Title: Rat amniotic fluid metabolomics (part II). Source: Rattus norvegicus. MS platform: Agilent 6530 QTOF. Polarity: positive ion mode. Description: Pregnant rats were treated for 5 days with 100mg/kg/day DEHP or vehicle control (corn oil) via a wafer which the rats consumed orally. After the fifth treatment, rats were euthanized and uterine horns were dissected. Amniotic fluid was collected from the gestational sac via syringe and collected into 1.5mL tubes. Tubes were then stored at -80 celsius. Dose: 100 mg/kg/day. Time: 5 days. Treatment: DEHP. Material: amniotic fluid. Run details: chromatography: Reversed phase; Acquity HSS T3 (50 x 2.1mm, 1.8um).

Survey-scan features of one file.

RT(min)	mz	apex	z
1.39	247.049	3.3e3	-
1.39	231.084	3.1e3	-
1.39	142.946	2.8e3	-
1.39	229.154	2.6e3	-
1.39	143.001	2.6e3	-
1.39	184.027	2.5e3	-
1.39	251.069	2.3e3	-
1.39	124.030	1.9e3	-
1.39	274.098	2.7e3	-
1.39	160.096	2.4e3	-
1.41	194.118	3.0e3	-
1.43	307.045	7.3e3	-
1.43	203.053	5.6e3	-
1.43	241.154	4.6e3	1
1.44	305.098	2.2e3	-
1.44	281.083	1.8e3	-
1.44	186.113	4.9e3	-
1.44	142.942	2.9e3	-
1.44	274.094	2.5e3	-
1.44	385.130	2.0e3	-
1.46	188.055	2.9e3	-
1.47	399.112	7.3e3	-
1.47	301.144	7.1e3	-
1.47	454.220	5.0e3	1
1.47	166.074	3.5e3	-
1.47	418.250	2.1e3	-
1.47	232.026	1.8e3	-
1.48	269.088	4.9e3	-
1.48	285.179	3.9e3	-
1.48	292.075	3.4e3	-
1.48	476.200	2.2e3	-
1.49	258.108	5.5e3	-
1.49	280.092	5.3e3	-
1.49	112.051	4.9e3	-
1.50	232.030	2.0e3	-
1.51	135.111	2.1e3	-
1.52	135.109	2.4e3	-
1.53	216.054	8.8e3	-
1.53	470.191	2.3e3	-
1.54	155.086	4.7e3	-
1.54	448.209	4.2e3	-
1.54	347.149	3.6e3	-
1.54	421.095	3.5e3	-
1.54	228.084	5.7e3	-
1.54	206.102	3.6e3	-
1.55	433.241	6.2e3	-
1.55	447.203	3.3e3	-
1.55	329.142	2.4e3	-
1.55	366.690	1.8e3	-
1.55	438.254	1.8e3	-
1.55	469.182	1.8e3	-
1.56	176.066	7.4e3	-
1.56	431.211	3.8e3	-
1.56	278.126	3.1e3	-
1.58	251.064	6.2e3	-
1.58	405.189	3.4e3	-
1.58	274.096	2.8e3	-
1.58	136.049	2.5e3	-
1.59	146.081	7.0e3	-
1.59	218.138	6.2e3	1
1.59	247.049	2.4e3	-
1.59	559.151	2.3e3	1
1.59	249.054	2.3e3	-
1.59	276.145	1.9e3	-
1.59	184.031	2.5e3	-
1.59	189.072	2.0e3	-
1.59	183.148	1.8e3	-
1.59	300.115	1.8e3	-
1.63	128.070	3.8e3	-
1.63	211.057	2.7e3	-
1.63	151.058	2.7e3	-
1.63	129.066	2.2e3	-
1.64	130.071	5.3e3	-
1.64	176.055	4.9e3	-
1.64	231.001	2.4e3	-
1.65	215.027	8.7e3	-
1.65	150.052	8.4e3	2
1.65	126.039	7.9e3	-
1.65	169.024	2.4e3	-
1.65	80.948	2.2e3	-
1.66	85.015	4.5e3	-
1.66	140.069	3.3e3	-
1.66	299.092	1.9e3	-
1.68	144.064	2.2e3	-
1.69	158.004	3.7e3	-
1.69	145.043	2.1e3	-
1.70	194.117	6.7e3	1
1.70	170.012	1.8e3	-
1.71	72.081	5.8e3	1
1.71	177.949	2.4e3	-
1.71	126.087	1.9e3	-
1.74	203.079	3.5e3	-
1.74	234.133	2.0e3	-
1.75	223.087	2.9e3	-
1.76	221.092	6.4e3	-
1.76	141.102	2.9e3	-
1.77	173.042	5.0e3	-
1.77	151.059	3.0e3	-
1.78	115.040	5.8e3	-
1.79	152.060	3.0e3	-
